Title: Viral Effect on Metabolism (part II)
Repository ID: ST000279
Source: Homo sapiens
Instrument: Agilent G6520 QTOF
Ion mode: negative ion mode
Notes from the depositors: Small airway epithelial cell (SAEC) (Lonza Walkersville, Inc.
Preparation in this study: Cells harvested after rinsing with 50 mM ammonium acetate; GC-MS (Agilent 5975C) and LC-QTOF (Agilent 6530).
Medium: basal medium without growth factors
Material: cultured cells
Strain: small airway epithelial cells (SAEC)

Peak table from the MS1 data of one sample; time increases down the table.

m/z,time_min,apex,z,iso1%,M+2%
291.100,6.99,9.8e2,-,-,-
194.058,7.03,1.2e3,-,-,-
265.145,7.04,1.3e3,-,-,-
330.122,7.06,2.3e3,-,-,-
273.008,7.06,1.2e3,-,-,-
140.033,7.06,1.1e3,-,-,-
220.065,7.08,1.4e3,-,-,-
348.118,7.09,1.7e3,-,-,-
273.011,7.09,1.1e3,-,-,-
263.039,7.13,1.7e3,-,-,-
276.050,7.13,1.1e3,-,-,-
138.019,7.14,9.9e2,-,-,-
165.019,7.16,1.2e3,-,-,-
359.068,7.18,1.8e3,-,-,-
435.117,7.18,1.1e3,-,-,-
223.014,7.19,2.1e3,-,-,-
132.998,7.19,1.1e3,-,-,-
263.035,7.23,2.0e3,-,-,-
375.120,7.23,1.9e3,1,26,-
319.026,7.24,2.0e3,1,22,-
373.061,7.24,1.7e3,-,-,-
391.092,7.24,1.1e3,-,-,-
190.054,7.26,2.3e3,-,-,-
237.088,7.29,1.3e3,-,-,-
205.049,7.31,1.4e3,-,-,-
279.006,7.31,1.1e3,-,-,-
205.018,7.34,2.5e3,-,-,-
439.186,7.34,1.1e3,-,-,-
503.146,7.36,2.3e3,-,-,-
237.091,7.36,1.3e3,-,-,-
129.049,7.38,2.6e3,-,-,-
384.143,7.38,2.4e3,-,-,-
146.174,7.38,1.2e3,-,-,-
833.239,7.41,1.2e3,1,45,-
394.229,7.41,1.0e3,-,-,-
344.980,7.43,1.3e3,-,-,-
158.083,7.43,1.3e3,-,-,-
124.007,7.46,2.1e3,-,-,-
124.998,7.46,1.5e3,-,-,-
205.049,7.46,1.5e3,-,-,-
223.015,7.46,1.3e3,-,-,-
331.086,7.48,2.8e3,1,16,-
205.017,7.48,2.2e3,-,-,-
650.218,7.48,1.3e3,-,-,-
325.180,7.48,1.1e3,-,-,-
681.161,7.48,1.1e3,-,-,-
230.987,7.49,3.3e3,-,-,-
168.046,7.51,2.6e3,-,-,-
817.266,7.51,1.1e3,1,41,-
498.220,7.51,1.1e3,-,-,-
275.107,7.51,1.0e3,-,-,-
358.135,7.53,3.2e3,-,-,-
513.109,7.53,1.6e3,1,27,-
649.215,7.56,3.3e3,-,-,-
144.995,7.58,1.4e3,-,-,-
455.182,7.58,1.4e3,-,-,-
315.117,7.59,2.3e3,-,-,-
359.129,7.61,1.5e3,-,-,-
530.965,7.61,1.0e3,-,-,-
74.025,7.63,2.2e3,-,-,-
125.031,7.63,1.0e3,-,-,-
665.187,7.64,3.3e3,-,-,-
242.076,7.66,1.6e3,-,-,-
291.128,7.68,2.0e3,-,-,-
391.091,7.68,1.2e3,-,-,-
190.053,7.69,1.9e3,-,-,-
207.200,7.71,1.1e3,-,-,-
158.082,7.73,1.9e3,-,-,-
265.145,7.73,1.3e3,-,-,-
499.135,7.73,1.2e3,-,-,-
233.045,7.76,1.4e3,-,-,-
287.100,7.76,1.3e3,-,-,-
498.216,7.76,1.2e3,-,-,-
243.040,7.76,1.0e3,-,-,-
519.119,7.79,1.9e3,1,34,-
223.013,7.79,1.3e3,-,-,-
435.116,7.79,1.1e3,-,-,-
199.170,7.83,1.6e3,-,-,-
449.126,7.84,1.3e3,-,-,-
499.141,7.84,1.0e3,-,-,-
280.983,7.86,3.0e3,-,-,-
997.011,7.86,2.9e3,-,-,-
956.973,7.86,2.5e3,-,-,-
1041.040,7.86,2.4e3,1,21,-
882.997,7.86,1.3e3,-,-,-
194.055,7.86,1.1e3,-,-,-
1031.985,7.86,1.0e3,-,-,-
365.265,7.88,1.5e3,-,-,-
269.247,7.88,1.3e3,-,-,-
666.191,7.88,1.2e3,-,-,-
359.125,7.89,1.2e3,-,-,-
426.154,7.89,1.2e3,-,-,-
275.106,7.89,1.1e3,-,-,-
344.096,7.91,1.3e3,-,-,-
347.009,7.93,1.0e3,-,-,-
241.215,7.94,2.0e3,-,-,-
494.968,7.94,1.6e3,-,-,-
223.014,7.94,1.5e3,-,-,-
253.019,7.96,1.0e3,-,-,-
263.036,7.98,1.9e3,-,-,-
337.235,8.01,2.2e3,-,-,-
311.171,8.01,1.1e3,-,-,-
185.014,8.01,9.9e2,-,-,-
225.079,8.03,1.9e3,-,-,-
555.095,8.03,1.6e3,-,-,-
539.121,8.04,2.4e3,1,20,36
267.081,8.04,1.3e3,-,-,-
352.857,8.04,1.1e3,-,-,-
373.065,8.08,2.7e3,1,18,-
244.987,8.08,1.2e3,-,-,-
430.972,8.11,1.6e3,-,-,-
387.045,8.13,3.5e3,1,18,55
211.069,8.13,1.7e3,-,-,-
431.020,8.14,1.3e3,-,-,-
263.043,8.18,1.8e3,-,-,-
119.135,8.18,1.2e3,-,-,-
380.975,8.19,1.6e3,-,-,-
539.118,8.19,1.2e3,-,-,-
225.004,8.21,1.4e3,-,-,-
129.090,8.21,1.3e3,-,-,-
265.147,8.21,1.2e3,-,-,-
388.131,8.23,1.1e3,-,-,-
276.048,8.26,1.2e3,-,-,-
262.978,8.28,1.8e3,-,-,-
281.248,8.29,2.2e3,-,-,-
189.035,8.29,1.3e3,-,-,-
168.046,8.29,1.2e3,-,-,-
220.994,8.31,2.3e3,-,-,-
216.068,8.33,1.5e3,-,-,-
388.820,8.33,1.0e3,-,-,-
881.025,8.34,1.2e3,-,-,-
389.038,8.34,1.0e3,-,-,-
444.992,8.36,2.0e3,-,-,-
115.023,8.41,1.3e3,-,-,-
291.118,8.41,9.9e2,-,-,-
204.023,8.44,2.9e3,-,-,-
447.000,8.46,1.5e3,-,-,-
323.102,8.46,1.1e3,-,-,-
276.952,8.48,1.5e3,-,-,-
257.074,8.48,1.4e3,-,-,-
272.091,8.48,1.2e3,-,-,-
115.026,8.49,1.1e3,-,-,-
325.184,8.53,1.3e3,-,-,-
288.984,8.53,1.1e3,-,-,-
322.112,8.54,2.7e3,-,-,-
431.020,8.54,2.5e3,-,-,-
263.049,8.54,2.1e3,-,-,-
220.996,8.54,2.0e3,-,-,-
429.028,8.56,3.6e3,-,-,-
486.986,8.56,1.3e3,-,-,-
488.983,8.58,1.4e3,-,-,-
343.099,8.58,1.0e3,1,37,-
206.021,8.59,1.3e3,-,-,-
380.072,8.59,1.0e3,-,-,-
262.976,8.61,2.9e3,-,-,-
137.035,8.61,2.1e3,-,-,-
192.033,8.61,1.1e3,-,-,-
487.278,8.63,1.4e3,-,-,-
431.013,8.64,2.1e3,-,-,-
318.937,8.64,1.6e3,-,-,-
320.933,8.64,1.4e3,-,-,-
336.908,8.64,1.1e3,-,-,-
244.987,8.66,1.0e3,-,-,-
225.003,8.68,1.1e3,-,-,-
405.070,8.71,1.8e3,1,33,-
211.066,8.71,1.4e3,-,-,-
204.087,8.71,1.1e3,-,-,-
343.103,8.71,1.0e3,-,-,-
309.082,8.73,3.4e3,-,-,-
274.051,8.73,3.1e3,-,-,-
263.054,8.73,2.8e3,-,-,-
419.085,8.73,2.1e3,-,-,-
262.064,8.73,1.2e3,-,-,-
479.073,8.74,2.1e3,-,-,-
115.023,8.74,1.7e3,-,-,-
288.985,8.74,1.4e3,-,-,-
537.031,8.74,1.3e3,-,-,-
481.070,8.74,9.8e2,-,-,-
521.059,8.76,2.9e3,1,25,79
430.967,8.76,1.2e3,-,-,-
535.166,8.78,1.3e3,-,-,-
723.181,8.79,1.6e3,1,33,50
347.085,8.79,1.1e3,-,-,-
313.021,8.81,3.4e3,-,-,-
241.216,8.81,2.2e3,-,-,-
136.892,8.81,1.3e3,-,-,-
316.066,8.81,1.0e3,-,-,-
269.978,8.81,1.0e3,-,-,-
581.002,8.81,9.8e2,-,-,-
383.160,8.83,1.5e3,-,-,-
428.938,8.83,1.3e3,-,-,-
665.222,8.84,3.3e3,1,30,20
387.057,8.84,9.9e2,-,-,-
317.031,8.86,2.9e3,-,-,-
345.089,8.86,2.0e3,-,-,-
370.979,8.86,1.8e3,-,-,-
276.050,8.86,1.4e3,-,-,-
444.971,8.86,1.2e3,-,-,-
270.976,8.88,1.6e3,-,-,-
474.114,8.88,1.3e3,-,-,-
